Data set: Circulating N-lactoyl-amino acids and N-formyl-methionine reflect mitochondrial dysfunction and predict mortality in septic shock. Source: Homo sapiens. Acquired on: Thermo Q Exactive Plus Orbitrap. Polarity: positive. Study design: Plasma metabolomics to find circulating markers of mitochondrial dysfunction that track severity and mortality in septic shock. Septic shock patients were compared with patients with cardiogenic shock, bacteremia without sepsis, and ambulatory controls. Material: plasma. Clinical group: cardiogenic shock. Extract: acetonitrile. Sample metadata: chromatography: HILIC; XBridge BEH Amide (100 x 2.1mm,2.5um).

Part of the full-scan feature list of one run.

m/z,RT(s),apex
147.113,492,2.3e7
133.097,492,1.4e7
116.071,492,1.3e7
130.086,492,1.1e7
84.081,492,3.2e6
115.087,492,3.1e6
169.095,492,2.0e6
148.116,492,1.6e6
175.144,512,6.8e6
118.086,525,1.6e6
346.009,535,2.6e6
315.080,555,1.0e7
116.071,561,1.8e6
122.081,858,1.6e6
256.300,883,5.0e6
130.159,907,2.9e6
